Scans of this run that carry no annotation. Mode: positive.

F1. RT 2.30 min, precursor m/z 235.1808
strong (>30%): 86.0966
medium (5-30%): 235.1808

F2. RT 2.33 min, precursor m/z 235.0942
strong (>30%): 86.0966 235.0943

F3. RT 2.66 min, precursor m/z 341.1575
strong (>30%): 181.0836 209.0786 217.0816 249.1072 279.1171 341.1574
medium (5-30%): 123.0418 183.0631 197.0789 293.1329

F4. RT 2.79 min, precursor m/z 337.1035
strong (>30%): 337.1053
medium (5-30%): 123.0810 249.1453
weak (<5%): 86.0967

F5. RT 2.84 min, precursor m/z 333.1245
strong (>30%): 163.0729 333.1239
medium (5-30%): 177.0886 195.0993 225.1098 239.1249 288.1024 289.0971 290.0819
weak (<5%): 315.1122

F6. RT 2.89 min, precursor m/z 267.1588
strong (>30%): 139.0755 209.1173 267.1578
medium (5-30%): 95.0492 97.0651 111.0805 113.0596 123.0806 125.0964 249.1486

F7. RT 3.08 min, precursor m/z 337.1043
strong (>30%): 337.1053
medium (5-30%): 279.1574
weak (<5%): 79.8888 79.9303 97.1008 99.0442 135.1178 137.9506

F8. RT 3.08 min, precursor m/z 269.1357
strong (>30%): 163.0729 177.0886
medium (5-30%): 207.0990

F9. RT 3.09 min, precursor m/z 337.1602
strong (>30%): 337.1602
weak (<5%): 107.0856 109.0650 109.1013 139.0749 145.1016 163.1116 227.1433 249.1470 279.1571

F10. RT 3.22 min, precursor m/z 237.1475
strong (>30%): 237.1446
medium (5-30%): 91.0544 135.0804 159.0919 159.1170 163.0751 177.1275 181.0866 219.1384
weak (<5%): 137.0597

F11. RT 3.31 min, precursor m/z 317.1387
strong (>30%): 95.0492 109.0649 137.0598 151.0754 217.0866
medium (5-30%): 175.0758 189.0913 193.0866 215.1073 257.1178

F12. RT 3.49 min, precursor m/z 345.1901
strong (>30%): 163.0731 177.0887 207.0994
medium (5-30%): 239.1254
weak (<5%): 253.1411 269.1359 304.1591 327.1566

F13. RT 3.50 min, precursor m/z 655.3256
strong (>30%): 217.0816 249.1078 261.1072 293.1339 337.1603 531.2518 563.2780
medium (5-30%): 325.1599 369.1877 595.3045

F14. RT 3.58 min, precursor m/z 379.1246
strong (>30%): 90.9768 311.1368
medium (5-30%): 239.0900 279.1113 297.1218 301.0929 319.1039

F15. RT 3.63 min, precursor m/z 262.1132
strong (>30%): 90.9768 262.1134
medium (5-30%): 220.9351

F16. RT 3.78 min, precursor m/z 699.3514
strong (>30%): 261.1073 337.1600 575.2780 607.3044
medium (5-30%): 293.1336 325.1593 369.1870 639.3315
weak (<5%): 163.0728 177.0877

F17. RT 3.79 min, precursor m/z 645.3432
strong (>30%): 163.0728 177.0885 207.0990 283.1519
medium (5-30%): 223.1303 239.1260 253.1411 269.1359 301.1624 521.2661

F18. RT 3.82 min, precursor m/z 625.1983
strong (>30%): 137.0598 457.1187
medium (5-30%): 121.0286 387.1127 401.1291 429.1242 625.1951
weak (<5%): 373.1350 471.1335 489.1476

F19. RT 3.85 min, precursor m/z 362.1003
strong (>30%): 362.1004
medium (5-30%): 97.1011 137.0962 138.0998 155.0701 206.1259 290.1833 308.1492 317.0902 326.1608

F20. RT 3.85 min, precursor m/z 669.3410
strong (>30%): 337.1598 369.1860 607.3043
medium (5-30%): 261.1072 293.1327 325.1596
weak (<5%): 639.3301

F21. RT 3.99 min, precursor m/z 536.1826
strong (>30%): 412.1080 504.1561
medium (5-30%): 395.1062 411.1007 413.1175 427.1325 443.1265 444.1342 503.1485 536.1815

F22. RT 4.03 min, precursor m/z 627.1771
strong (>30%): 137.0598 314.0815 389.1289 417.1238
medium (5-30%): 121.0286 274.0866 276.0658 361.1350 523.1668 595.1664

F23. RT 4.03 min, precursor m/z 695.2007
strong (>30%): 471.1317 559.1475 695.2009
medium (5-30%): 91.9038 107.0857 137.0598 205.0642 499.1265 663.1799
weak (<5%): 248.0739

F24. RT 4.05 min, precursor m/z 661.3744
strong (>30%): 163.0729 177.0885 207.0992 239.1256 283.1516
medium (5-30%): 209.1144 253.1413 301.1619 315.1782 377.2155

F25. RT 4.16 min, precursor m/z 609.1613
strong (>30%): 137.0598 417.1257
medium (5-30%): 107.0494 121.0285 133.0646 389.1284 416.1163 427.1091 521.1498 549.1461

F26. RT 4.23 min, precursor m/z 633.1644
strong (>30%): 439.1055 633.1635
medium (5-30%): 468.1087 501.1203 605.1695
weak (<5%): 159.0420 479.1024 496.1014 497.1136

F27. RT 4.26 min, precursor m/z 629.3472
strong (>30%): 177.0886 207.0992 283.1515
medium (5-30%): 121.0287 137.0599 301.1627 315.0839 417.1224 418.1253 419.1298

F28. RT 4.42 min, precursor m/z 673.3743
strong (>30%): 177.0885 207.0991 283.1516
medium (5-30%): 301.1623
weak (<5%): 253.1409

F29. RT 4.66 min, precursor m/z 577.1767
strong (>30%): 534.1578 549.1820 577.1764
medium (5-30%): 133.0648 490.1669 506.1636 517.1557 518.1620 545.1481 546.1571

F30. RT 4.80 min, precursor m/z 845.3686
strong (>30%): 133.0649
medium (5-30%): 105.0698 107.0491 137.0600 163.0751 263.1071 285.1130 295.1345 417.1703
weak (<5%): 151.0758

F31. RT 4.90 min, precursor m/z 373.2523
strong (>30%): 373.2479
medium (5-30%): 93.0700 95.0493 95.0857 105.0699 119.0857 133.1011 145.1013 157.1014 221.1327

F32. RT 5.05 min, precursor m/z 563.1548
strong (>30%): 318.0768 563.1468
medium (5-30%): 545.1504
weak (<5%): 85.1015 89.0598 133.0862 173.0237 191.0342 295.1345 547.1108

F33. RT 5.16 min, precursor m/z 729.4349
strong (>30%): 159.0783 248.1387 273.1467 356.1964 421.2355 436.2591 729.4353
medium (5-30%): 191.1053 357.2043 405.2415

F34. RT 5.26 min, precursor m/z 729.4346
strong (>30%): 729.4352
medium (5-30%): 191.1040 248.1386 273.1468 274.1546 339.1939 342.1818 405.2402 421.2340 422.2424

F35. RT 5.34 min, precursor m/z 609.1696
strong (>30%): 481.2560 609.1691
medium (5-30%): 80.0170 194.0813 337.0001 360.4284 457.3210 567.2823
weak (<5%): 106.0501

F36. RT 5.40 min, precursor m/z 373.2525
strong (>30%): 373.2498
medium (5-30%): 81.0701 90.9768 105.0699 133.1013 145.1015 157.1015 173.1330 221.1323 249.1643

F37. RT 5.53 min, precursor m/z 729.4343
strong (>30%): 261.1464 290.1492 729.4349
medium (5-30%): 120.0185 177.0890 191.1048 273.1467 289.1416 447.2512 461.2667

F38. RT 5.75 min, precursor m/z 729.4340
strong (>30%): 729.4341
medium (5-30%): 273.1461 289.1417 431.2596 447.2506 515.3129 575.3360 669.4152
weak (<5%): 261.1465 383.2208

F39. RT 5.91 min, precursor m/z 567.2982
strong (>30%): 567.2928
medium (5-30%): 255.0150 381.1707 421.2369 465.1926 479.2393 494.2649 521.2186
weak (<5%): 226.9511 341.1738

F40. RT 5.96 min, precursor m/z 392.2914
strong (>30%): 149.0233 150.0277
medium (5-30%): 90.9769 91.9050 187.0622 310.3341 345.2995 374.3065

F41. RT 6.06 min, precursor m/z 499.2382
strong (>30%): 341.1790 499.2371
medium (5-30%): 90.9769 158.9649 171.0325 177.0073 215.0233 226.9518 233.0340 481.2286

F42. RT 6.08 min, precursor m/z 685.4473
strong (>30%): 685.4447
medium (5-30%): 247.1309 313.1765 328.2012 365.2095 380.2338 431.2560 667.4329
weak (<5%): 322.3499 337.6718

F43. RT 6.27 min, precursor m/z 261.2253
strong (>30%): 261.2252
medium (5-30%): 85.1014
weak (<5%): 156.1267

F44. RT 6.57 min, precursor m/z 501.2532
strong (>30%): 343.1948 501.2521
medium (5-30%): 131.0018 171.0330 177.0072 195.0171 215.0223 233.0337 361.2055 483.2439

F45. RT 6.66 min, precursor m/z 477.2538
strong (>30%): 215.0231 319.1956 337.2059 477.2528
medium (5-30%): 112.9910 131.0016 171.0333 177.0070 233.0338 459.2426

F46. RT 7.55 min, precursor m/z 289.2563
strong (>30%): 289.2562
medium (5-30%): 85.1014 90.9768 220.9347

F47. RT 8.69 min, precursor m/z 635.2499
strong (>30%): 533.2191 635.2509
medium (5-30%): 90.9768 158.9643 226.9516
weak (<5%): 397.1978 515.2050 518.9958 575.2310 617.2340

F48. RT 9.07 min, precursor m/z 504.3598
strong (>30%): 305.1312 361.1933 417.2561 473.3189
medium (5-30%): 249.0689
weak (<5%): 109.0933 197.8287 209.9996

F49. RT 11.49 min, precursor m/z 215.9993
strong (>30%): 87.9771 173.9887
medium (5-30%): 123.0804
weak (<5%): 175.0348

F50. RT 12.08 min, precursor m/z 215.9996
strong (>30%): 87.9772 173.9889
weak (<5%): 123.0807 175.0344

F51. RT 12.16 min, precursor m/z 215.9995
strong (>30%): 87.9772 173.9889
medium (5-30%): 123.0804
weak (<5%): 121.1009

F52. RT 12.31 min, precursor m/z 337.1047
strong (>30%): 337.1052
medium (5-30%): 90.9769
weak (<5%): 81.0542 134.1050 158.9643 159.1863 283.3305

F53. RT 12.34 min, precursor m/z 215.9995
strong (>30%): 87.9771 173.9888
medium (5-30%): 175.0343
weak (<5%): 121.1013 123.0807

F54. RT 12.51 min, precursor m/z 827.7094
strong (>30%): 827.7101
medium (5-30%): 81.0700 91.9044 95.0853 177.8686 320.1583 549.4897 551.4982 571.4714 726.9819

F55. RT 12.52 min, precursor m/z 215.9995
strong (>30%): 87.9771 173.9888
weak (<5%): 123.0804 175.0346

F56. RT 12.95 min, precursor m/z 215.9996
strong (>30%): 87.9772 173.9889
medium (5-30%): 123.0804
weak (<5%): 175.0344

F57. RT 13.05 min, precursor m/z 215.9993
strong (>30%): 87.9771 173.9888
weak (<5%): 123.0805 175.0348

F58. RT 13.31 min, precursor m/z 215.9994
strong (>30%): 87.9771 173.9888
medium (5-30%): 175.0345
weak (<5%): 121.1015

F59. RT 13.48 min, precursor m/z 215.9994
strong (>30%): 87.9771 173.9888
weak (<5%): 123.0805 175.0348

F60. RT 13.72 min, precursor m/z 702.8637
strong (>30%): 90.9767 158.9643 226.9517
medium (5-30%): 362.9265
weak (<5%): 294.9386 430.9146

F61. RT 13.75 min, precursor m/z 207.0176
strong (>30%): 115.9642 133.9747
medium (5-30%): 116.9720 156.9909 165.9912 184.0017

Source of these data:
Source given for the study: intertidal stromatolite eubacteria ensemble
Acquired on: Q Exactive
Preparation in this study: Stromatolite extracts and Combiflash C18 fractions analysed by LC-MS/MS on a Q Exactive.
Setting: intertidal pool
Study: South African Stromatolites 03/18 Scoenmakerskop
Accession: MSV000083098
